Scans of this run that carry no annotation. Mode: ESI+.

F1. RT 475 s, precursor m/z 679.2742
677.439,45;
642.230,32;
498.195,30;
367.137,34;
366.139,355;
365.137,999;
338.105,159;
337.103,419;
252.178,31;
177.108,32

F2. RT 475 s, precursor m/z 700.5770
684.531,368;
683.530,999;
459.277,412;
445.379,412;
343.147,465;
337.102,456;
219.131,272;
177.111,368;
163.077,473;
133.087,473

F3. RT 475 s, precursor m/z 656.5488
641.495,231;
640.506,453;
639.512,999;
358.337,213;
357.314,213;
337.094,273;
331.162,213;
271.191,205;
252.835,231;
158.061,222

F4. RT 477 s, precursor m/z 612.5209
597.488,99;
596.482,274;
595.476,999;
489.403,78;
371.229,163;
357.341,97;
337.104,78;
313.309,115;
177.112,193;
133.086,295

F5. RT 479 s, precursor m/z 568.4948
553.458,120;
552.454,516;
551.449,999;
357.336,139;
327.201,222;
265.171,83;
178.120,74;
177.113,179;
155.174,72;
133.086,134

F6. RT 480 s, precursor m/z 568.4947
552.456,269;
551.450,999;
358.340,60;
357.335,118;
327.202,166;
313.310,173;
265.166,71;
221.142,65;
177.110,88;
117.089,61

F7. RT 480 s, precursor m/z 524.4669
509.435,104;
508.433,260;
507.424,999;
419.374,66;
313.310,97;
284.179,91;
283.175,193;
221.136,84;
177.113,75;
133.087,129

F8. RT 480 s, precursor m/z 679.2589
367.145,59;
366.211,33;
366.138,290;
365.136,999;
349.903,43;
340.857,34;
339.104,43;
338.106,131;
337.104,430;
135.116,37

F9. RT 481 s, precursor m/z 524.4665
509.429,68;
508.424,319;
507.426,999;
357.342,83;
314.314,83;
313.306,238;
283.175,98;
221.139,62;
177.110,93;
133.086,166

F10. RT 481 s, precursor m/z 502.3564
502.361,48;
414.932,46;
407.362,66;
406.360,254;
405.355,999;
404.088,43;
355.164,43;
296.185,39;
195.119,162;
151.105,41

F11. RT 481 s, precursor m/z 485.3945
407.355,208;
406.356,552;
405.357,999;
299.294,336;
239.152,192;
195.126,352;
177.111,168;
142.123,184;
141.114,727;
105.031,192

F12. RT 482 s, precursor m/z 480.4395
465.398,143;
464.402,365;
463.400,999;
240.151,101;
239.150,233;
221.139,59;
177.112,233;
151.094,59;
141.114,135;
133.086,111

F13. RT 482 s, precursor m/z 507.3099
429.337,124;
428.339,384;
427.339,999;
423.174,67;
407.359,84;
405.365,64;
301.247,52;
227.261,79;
173.151,59;
169.873,55

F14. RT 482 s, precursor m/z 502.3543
423.377,63;
422.379,142;
407.356,95;
406.827,55;
406.361,265;
405.355,999;
343.328,49;
326.029,59;
195.124,119;
177.107,68

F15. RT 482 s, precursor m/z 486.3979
407.363,210;
405.360,999;
315.231,182;
272.256,175;
255.838,175;
231.205,161;
218.199,175;
123.118,279;
117.093,182;
112.085,161

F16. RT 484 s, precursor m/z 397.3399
374.185,709;
353.180,709;
332.198,709;
307.847,806;
221.146,999;
211.080,741;
195.125,741;
159.117,613;
134.108,903;
111.116,741

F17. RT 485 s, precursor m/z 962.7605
623.353,387;
467.235,451;
365.125,355;
295.084,355;
291.261,419;
287.092,403;
231.195,596;
174.157,419;
173.153,999;
117.089,355

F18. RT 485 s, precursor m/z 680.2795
482.801,28;
367.143,101;
366.138,160;
365.323,28;
365.136,999;
339.112,59;
338.107,195;
337.291,33;
337.105,553;
280.147,31

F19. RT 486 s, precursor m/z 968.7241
966.754,899;
965.754,824;
965.716,650;
964.748,824;
946.363,625;
910.533,599;
573.310,999;
484.401,575;
348.287,599;
112.087,625

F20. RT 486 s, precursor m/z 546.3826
544.394,158;
543.374,124;
467.413,104;
466.411,565;
451.387,158;
450.391,272;
449.384,999;
239.146,101;
153.093,91;
95.086,91

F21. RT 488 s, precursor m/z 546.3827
544.395,97;
471.369,75;
467.411,125;
466.409,601;
451.377,119;
450.386,357;
449.383,999;
343.310,112;
337.105,88;
239.147,84

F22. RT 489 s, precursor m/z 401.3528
399.312,999;
365.323,617;
291.269,970;
282.221,646;
229.151,617;
218.981,734;
156.089,734;
145.991,676;
133.101,676;
119.082,646

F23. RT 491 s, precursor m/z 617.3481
577.891,527;
538.459,999;
513.381,490;
497.389,678;
338.118,527;
337.108,980;
305.142,471;
266.113,490;
142.938,565;
117.088,471

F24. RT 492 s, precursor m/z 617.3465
614.485,489;
574.909,270;
538.473,291;
537.468,322;
415.114,250;
337.099,999;
301.154,260;
287.146,322;
142.943,260;
120.068,239

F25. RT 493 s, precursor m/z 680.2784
603.442,43;
559.410,29;
421.854,40;
368.140,39;
367.142,41;
366.138,218;
365.136,999;
339.105,34;
338.108,105;
337.104,535

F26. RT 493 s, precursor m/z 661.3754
582.496,192;
542.405,353;
541.404,999;
497.386,166;
365.136,198;
361.272,176;
337.090,192;
265.097,182;
239.088,385;
142.940,219

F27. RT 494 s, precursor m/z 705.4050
604.457,34;
586.428,66;
585.433,153;
541.398,33;
367.143,45;
366.139,167;
365.136,999;
343.153,40;
243.121,33;
163.075,62

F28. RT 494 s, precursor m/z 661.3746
582.495,180;
581.409,172;
557.399,236;
542.410,363;
541.406,999;
497.375,176;
361.269,296;
239.086,277;
221.072,172;
142.937,258

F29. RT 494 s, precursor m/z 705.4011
587.426,69;
586.430,114;
585.430,170;
415.248,34;
366.137,119;
365.135,999;
297.185,32;
243.120,52;
169.197,32;
142.938,44

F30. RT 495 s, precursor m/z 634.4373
559.413,157;
557.458,165;
555.464,503;
554.459,999;
538.440,124;
537.433,450;
411.202,99;
267.168,95;
264.141,99;
220.257,99

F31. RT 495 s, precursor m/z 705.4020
625.434,41;
605.442,59;
601.431,52;
586.438,112;
585.432,299;
367.141,42;
366.139,195;
365.136,999;
283.119,42;
239.085,85

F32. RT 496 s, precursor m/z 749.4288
718.541,557;
661.357,557;
648.469,589;
645.447,508;
630.459,999;
629.459,966;
453.353,459;
299.240,508;
272.193,459;
107.011,442

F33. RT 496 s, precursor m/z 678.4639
603.433,84;
599.491,95;
598.490,285;
581.454,42;
366.137,250;
365.135,999;
338.106,90;
337.104,621;
335.227,43;
261.107,41

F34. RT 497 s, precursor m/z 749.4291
661.350,159;
648.472,239;
630.468,505;
629.456,999;
585.433,218;
541.410,133;
433.309,128;
309.274,143;
173.154,234;
111.041,128

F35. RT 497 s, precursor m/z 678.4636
636.719,32;
603.443,124;
599.493,92;
598.488,199;
392.229,37;
367.141,119;
366.137,209;
365.136,999;
338.109,100;
337.105,539

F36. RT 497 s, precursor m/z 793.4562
706.380,196;
693.512,240;
692.507,316;
675.484,171;
674.483,202;
673.483,999;
575.412,152;
469.351,158;
337.100,171;
259.124,145

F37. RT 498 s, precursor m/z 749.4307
670.537,147;
669.511,143;
649.477,202;
631.473,197;
630.465,281;
629.458,999;
406.301,130;
365.138,164;
309.277,181;
173.153,139

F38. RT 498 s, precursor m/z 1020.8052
1017.633,851;
389.297,814;
347.297,740;
333.195,851;
298.730,740;
296.349,740;
289.237,777;
249.199,999;
231.194,851;
115.113,851

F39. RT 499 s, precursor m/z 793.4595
694.501,148;
693.498,494;
692.498,216;
691.493,185;
674.496,308;
673.487,999;
630.466,148;
415.285,148;
405.294,167;
239.085,148

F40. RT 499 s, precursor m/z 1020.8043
1017.012,615;
1003.749,691;
882.498,871;
881.483,666;
794.453,999;
532.845,691;
349.269,640;
173.149,640;
130.057,717;
115.116,640

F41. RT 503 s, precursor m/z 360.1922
343.225,20;
312.178,17;
294.947,19;
265.212,18;
233.080,23;
164.080,112;
163.075,999;
154.837,19;
106.036,65;
105.033,235

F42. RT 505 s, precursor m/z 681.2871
367.142,48;
366.138,267;
365.136,999;
361.245,31;
339.115,48;
338.104,120;
337.104,514;
297.151,44;
233.175,70;
203.188,31

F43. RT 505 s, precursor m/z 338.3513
322.316,346;
321.315,999;
303.316,306;
226.229,210;
199.214,201;
191.188,210;
187.174,201;
155.142,226;
139.147,290;
126.101,210

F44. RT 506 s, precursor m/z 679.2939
677.625,37;
412.203,35;
367.149,61;
366.138,310;
365.136,999;
339.109,39;
338.107,107;
337.105,575;
251.130,35;
159.096,33

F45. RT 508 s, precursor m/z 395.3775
393.302,396;
275.271,352;
255.208,381;
241.197,401;
201.163,420;
199.148,299;
173.132,343;
159.117,531;
145.100,999;
105.070,406

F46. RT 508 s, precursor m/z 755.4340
746.518,57;
367.141,125;
366.139,332;
365.137,999;
335.056,55;
298.736,61;
214.156,76;
173.154,59;
115.109,57;
107.966,57

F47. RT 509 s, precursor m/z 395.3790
241.195,619;
195.126,661;
187.148,914;
159.115,999;
147.115,661;
145.102,760;
137.130,577;
133.103,591;
131.085,619;
117.071,577

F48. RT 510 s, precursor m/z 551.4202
549.426,508;
548.931,826;
548.424,999;
542.887,527;
541.414,407;
540.411,951;
539.907,814;
243.176,425;
173.155,575;
117.090,365

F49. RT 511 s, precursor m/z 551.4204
549.429,485;
548.923,782;
548.425,999;
542.886,381;
542.389,757;
540.910,460;
540.413,628;
539.910,727;
173.152,431;
115.110,317

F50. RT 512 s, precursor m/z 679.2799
676.595,35;
366.138,276;
365.134,999;
339.109,72;
338.108,104;
337.103,662;
243.091,27;
236.230,27;
197.877,30;
193.118,27

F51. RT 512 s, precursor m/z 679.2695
677.600,35;
676.612,39;
367.136,41;
366.138,338;
365.136,999;
339.104,49;
338.106,147;
337.105,719;
283.260,56;
249.011,34

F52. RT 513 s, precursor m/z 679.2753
676.595,43;
367.142,66;
366.140,290;
365.135,999;
339.116,34;
338.105,137;
337.104,602;
284.265,59;
283.269,43;
112.085,49

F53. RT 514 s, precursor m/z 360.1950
347.030,18;
164.079,114;
163.075,999;
163.013,22;
123.944,20;
106.036,26;
105.033,235

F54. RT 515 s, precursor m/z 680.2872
676.626,30;
423.346,26;
367.137,70;
366.138,266;
365.136,999;
339.111,35;
338.106,130;
337.104,533;
336.984,26;
261.106,33

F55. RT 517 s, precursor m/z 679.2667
676.598,34;
549.921,16;
367.138,51;
366.137,204;
365.135,999;
365.075,16;
338.108,106;
337.105,451;
283.262,16;
141.116,19

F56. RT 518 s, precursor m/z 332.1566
315.122,42;
294.221,48;
272.883,44;
263.085,46;
176.107,48;
150.063,161;
149.060,999;
137.095,44;
106.038,40;
105.033,167

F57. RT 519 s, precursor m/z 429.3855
426.289,624;
415.358,899;
404.884,624;
386.470,599;
261.141,674;
256.038,599;
161.095,574;
123.078,924;
105.067,599;
95.090,999

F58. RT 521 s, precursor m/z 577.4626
571.410,362;
569.437,803;
568.933,999;
365.133,343;
337.104,607;
298.739,468;
261.112,343;
233.177,215;
173.154,305;
117.090,234

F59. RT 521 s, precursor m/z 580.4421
578.445,493;
577.948,999;
577.446,798;
571.414,681;
569.933,471;
569.436,689;
568.933,646;
267.149,231;
214.154,227;
173.153,353

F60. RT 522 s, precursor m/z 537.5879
534.485,555;
455.791,489;
399.389,489;
366.134,644;
307.285,489;
284.300,711;
268.173,622;
264.267,999;
261.102,755;
141.117,466

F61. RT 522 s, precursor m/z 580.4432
578.449,333;
577.945,882;
577.446,999;
571.408,228;
569.938,191;
569.430,431;
568.932,637;
365.134,164;
233.169,167;
173.153,257

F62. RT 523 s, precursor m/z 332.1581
311.184,31;
300.747,26;
261.189,29;
209.160,31;
151.063,24;
150.061,127;
149.060,999;
116.060,25;
112.897,25;
105.033,141

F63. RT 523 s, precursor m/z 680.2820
676.597,24;
370.804,22;
367.138,92;
366.140,272;
365.135,999;
339.170,24;
339.113,46;
338.108,105;
337.103,431;
283.264,24

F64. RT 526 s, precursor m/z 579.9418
577.946,999;
577.443,985;
571.406,344;
569.939,259;
569.435,308;
568.932,525;
337.105,141;
233.174,136;
173.154,245;
115.110,217

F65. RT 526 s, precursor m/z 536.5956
394.343,384;
328.847,423;
307.268,403;
285.305,500;
284.294,999;
276.147,403;
257.207,461;
225.228,480;
195.107,596;
102.095,500

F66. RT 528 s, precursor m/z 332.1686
214.074,73;
150.063,128;
149.059,999;
108.993,59;
106.035,59;
105.035,343;
93.068,67

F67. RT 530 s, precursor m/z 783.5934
781.597,192;
781.095,270;
780.600,200;
471.310,286;
367.138,140;
366.141,154;
365.135,999;
338.107,162;
337.104,354;
173.153,265

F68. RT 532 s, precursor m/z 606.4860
600.423,307;
598.455,623;
597.949,606;
366.138,469;
365.133,999;
337.101,282;
299.238,265;
267.155,299;
233.178,290;
115.110,342

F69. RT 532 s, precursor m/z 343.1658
340.417,61;
313.257,75;
312.272,70;
289.076,58;
195.157,64;
164.079,106;
163.105,67;
163.076,999;
106.040,117;
105.033,309

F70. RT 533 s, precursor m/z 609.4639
607.472,364;
606.969,999;
606.466,571;
600.932,175;
598.963,170;
598.453,285;
597.953,461;
424.359,198;
423.374,263;
365.133,161

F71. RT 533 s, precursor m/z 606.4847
598.958,232;
598.456,715;
597.956,999;
366.136,260;
365.139,335;
269.716,246;
261.108,218;
231.189,358;
117.092,204;
115.112,302

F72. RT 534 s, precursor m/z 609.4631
607.470,999;
606.966,849;
606.468,769;
600.431,226;
598.955,153;
598.455,439;
597.956,363;
173.153,350;
117.087,223;
115.112,133

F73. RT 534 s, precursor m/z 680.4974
664.463,78;
663.449,96;
495.270,57;
439.200,154;
367.141,72;
366.140,323;
365.135,999;
338.107,83;
337.104,560;
327.079,58

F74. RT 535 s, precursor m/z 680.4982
664.454,166;
663.454,204;
439.204,96;
383.141,128;
367.143,76;
366.140,286;
365.135,999;
338.107,136;
337.105,537;
327.079,84

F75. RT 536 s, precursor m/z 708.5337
666.461,36;
664.459,115;
663.449,79;
495.262,52;
440.202,35;
439.202,87;
383.138,101;
366.137,198;
365.137,999;
327.077,41

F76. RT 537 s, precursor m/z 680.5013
664.459,149;
663.454,413;
607.388,65;
495.265,71;
439.204,155;
383.138,136;
366.138,248;
365.136,999;
338.109,75;
337.104,631

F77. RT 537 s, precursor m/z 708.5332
664.459,45;
663.448,112;
496.278,31;
495.268,26;
439.198,35;
383.143,57;
367.142,53;
366.139,261;
365.136,999;
327.077,31

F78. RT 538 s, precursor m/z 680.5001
664.454,241;
663.455,571;
495.268,120;
439.200,260;
383.141,350;
366.137,220;
365.136,999;
338.107,107;
337.105,497;
327.078,157

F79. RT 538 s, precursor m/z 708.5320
664.456,100;
663.450,98;
496.275,45;
495.261,75;
439.200,81;
383.139,106;
367.141,77;
366.139,324;
365.136,999;
327.078,91

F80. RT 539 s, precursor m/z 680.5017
665.462,85;
664.457,205;
663.454,367;
439.205,126;
383.140,142;
367.141,84;
366.140,257;
365.136,999;
338.109,142;
337.105,482

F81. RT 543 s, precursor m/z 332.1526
286.149,36;
242.255,41;
151.066,28;
150.063,151;
149.059,999;
107.963,40;
105.032,166;
98.069,41

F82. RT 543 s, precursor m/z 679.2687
665.458,27;
664.456,30;
663.453,126;
383.142,53;
367.139,28;
366.138,252;
365.135,999;
339.112,23;
338.109,155;
337.104,526

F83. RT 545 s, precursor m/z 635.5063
632.598,539;
629.964,460;
629.443,697;
627.475,951;
626.977,999;
429.275,460;
337.102,634;
283.266,618;
233.172,697;
115.114,618

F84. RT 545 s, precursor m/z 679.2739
664.447,49;
663.454,54;
439.191,32;
367.141,50;
366.138,207;
365.136,999;
338.104,132;
337.105,657;
327.081,31;
283.267,54

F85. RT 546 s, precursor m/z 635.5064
633.589,273;
628.479,251;
627.971,259;
627.465,568;
626.973,999;
283.265,251;
233.172,309;
175.139,316;
173.152,359;
115.111,553

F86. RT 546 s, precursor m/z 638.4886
636.494,457;
635.986,999;
635.491,830;
629.457,110;
627.981,153;
627.481,162;
626.972,268;
231.193,110;
173.153,142;
115.109,131

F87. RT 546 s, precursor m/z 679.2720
663.456,41;
495.254,27;
439.191,24;
367.139,31;
366.136,284;
365.136,999;
338.108,165;
337.106,605;
327.075,32;
283.265,52

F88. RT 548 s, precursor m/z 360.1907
165.078,23;
164.078,105;
163.075,999;
163.036,19;
151.114,21;
145.099,20;
141.164,24;
107.039,19;
106.038,39;
105.034,283

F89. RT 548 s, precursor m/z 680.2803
677.590,32;
580.413,21;
383.142,29;
367.144,59;
366.139,207;
365.205,26;
365.135,999;
339.112,66;
338.106,132;
337.104,572

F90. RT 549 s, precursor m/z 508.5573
490.468,999;
465.376,904;
447.387,571;
366.138,714;
337.105,761;
284.294,642;
266.155,595;
233.078,547;
125.096,547;
105.036,571

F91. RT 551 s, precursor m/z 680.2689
664.451,21;
663.454,22;
439.203,23;
367.141,31;
366.138,227;
365.135,999;
339.111,46;
338.107,82;
337.105,530;
283.266,30

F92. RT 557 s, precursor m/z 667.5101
665.515,530;
665.390,186;
665.007,968;
664.508,999;
656.497,203;
655.989,261;
338.104,155;
234.178,168;
173.155,225;
115.112,150

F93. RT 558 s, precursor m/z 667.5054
665.512,491;
665.009,818;
664.511,999;
658.465,157;
656.998,200;
656.494,232;
655.994,108;
233.181,149;
231.197,97;
173.152,149

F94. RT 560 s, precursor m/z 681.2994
665.459,21;
663.448,19;
551.326,22;
367.140,50;
366.137,285;
365.136,999;
359.029,25;
338.107,153;
337.105,557;
243.098,27

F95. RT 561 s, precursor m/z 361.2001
223.091,21;
213.020,19;
166.087,22;
164.079,192;
163.076,999;
135.049,21;
107.968,35;
106.038,52;
105.033,441;
104.877,28

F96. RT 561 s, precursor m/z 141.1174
141.114,999;
134.968,60;
113.090,45;
112.088,516

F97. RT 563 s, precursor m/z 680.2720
678.600,30;
367.144,28;
366.137,233;
365.135,999;
345.912,27;
339.112,27;
338.106,97;
337.104,612;
283.260,36;
214.162,25

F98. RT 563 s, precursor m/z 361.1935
277.073,21;
243.100,21;
165.082,21;
164.078,137;
163.075,999;
162.950,22;
122.939,19;
107.971,18;
106.038,28;
105.034,394

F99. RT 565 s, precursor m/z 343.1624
255.933,66;
224.098,68;
222.114,66;
219.983,63;
165.086,63;
164.075,111;
163.076,999;
155.110,68;
106.035,63;
105.033,451

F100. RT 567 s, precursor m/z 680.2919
677.488,21;
663.449,34;
439.204,25;
367.141,48;
366.137,252;
365.135,999;
339.035,19;
338.110,102;
337.104,582;
323.292,21

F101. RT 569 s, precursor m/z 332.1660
295.166,30;
279.202,30;
258.222,28;
181.949,34;
167.075,33;
151.060,31;
150.064,126;
149.059,999;
106.039,30;
105.033,163

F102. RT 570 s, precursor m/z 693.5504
690.527,550;
687.492,599;
686.019,537;
685.512,450;
685.022,450;
356.780,650;
231.195,599;
173.154,999;
117.090,599;
115.114,512

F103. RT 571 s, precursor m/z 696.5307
694.531,600;
694.032,930;
693.529,999;
693.435,75;
685.516,97;
685.013,150;
365.136,75;
173.152,209;
117.090,79;
115.110,116

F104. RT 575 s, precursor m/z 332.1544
295.197,30;
205.088,45;
193.082,32;
161.021,42;
150.063,148;
149.059,999;
130.079,38;
128.062,35;
106.043,37;
105.034,400

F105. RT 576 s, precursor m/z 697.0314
695.031,134;
694.594,124;
694.531,491;
694.032,999;
693.530,538;
687.499,120;
685.021,111;
175.133,115;
173.154,181;
117.093,105

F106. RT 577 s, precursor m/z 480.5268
465.373,326;
435.366,305;
256.267,399;
226.956,263;
224.071,221;
177.116,242;
177.085,231;
141.113,999;
141.067,231;
112.085,273

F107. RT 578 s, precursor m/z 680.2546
678.497,19;
677.449,17;
663.452,17;
495.262,28;
367.140,73;
366.141,195;
365.136,999;
339.106,26;
338.109,104;
337.105,443

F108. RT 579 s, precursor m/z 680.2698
677.602,20;
677.467,19;
663.461,17;
495.263,22;
367.144,46;
366.138,334;
365.136,999;
339.115,45;
338.107,108;
337.104,526

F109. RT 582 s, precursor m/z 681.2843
663.455,48;
368.151,43;
367.140,106;
366.139,326;
365.136,999;
339.115,57;
338.107,95;
337.104,555;
301.212,38;
233.169,40

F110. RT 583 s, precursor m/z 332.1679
269.866,32;
223.066,39;
217.862,34;
200.864,32;
150.065,126;
149.060,999;
129.982,39;
107.966,32;
106.039,55;
105.033,276

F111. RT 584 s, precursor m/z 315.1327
295.258,82;
233.074,76;
155.016,82;
151.066,103;
150.066,137;
149.060,999;
149.027,86;
114.068,76;
107.967,130;
105.036,185

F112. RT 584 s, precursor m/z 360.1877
276.911,16;
192.938,13;
164.080,101;
163.075,999;
158.965,12;
123.043,22;
107.966,37;
106.037,57;
105.033,416;
89.909,14

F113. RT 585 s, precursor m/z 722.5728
720.220,634;
714.046,507;
381.110,999;
369.262,761;
365.132,666;
337.105,507;
298.750,539;
283.261,602;
173.150,555;
117.090,507

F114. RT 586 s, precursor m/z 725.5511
723.550,317;
723.050,999;
722.549,785;
714.538,130;
382.112,149;
381.114,207;
337.105,118;
243.172,106;
231.196,139;
115.112,161

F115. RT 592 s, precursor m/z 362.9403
243.091,100;
226.948,162;
221.108,96;
207.064,104;
203.063,87;
164.078,262;
163.113,87;
163.074,999;
106.038,221;
105.034,362

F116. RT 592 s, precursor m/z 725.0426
723.051,518;
722.550,999;
721.550,125;
716.540,117;
381.111,299;
337.102,113;
243.933,162;
197.117,117;
173.150,154;
158.962,154

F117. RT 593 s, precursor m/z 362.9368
347.330,94;
343.145,150;
319.061,91;
295.033,91;
226.951,276;
221.120,91;
164.078,217;
163.074,999;
141.115,87;
105.034,290

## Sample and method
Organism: Homo sapiens
Acquired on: maXis
Study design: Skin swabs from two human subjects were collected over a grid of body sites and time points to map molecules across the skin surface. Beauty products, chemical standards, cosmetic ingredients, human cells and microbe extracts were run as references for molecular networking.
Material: skin swab
Dataset: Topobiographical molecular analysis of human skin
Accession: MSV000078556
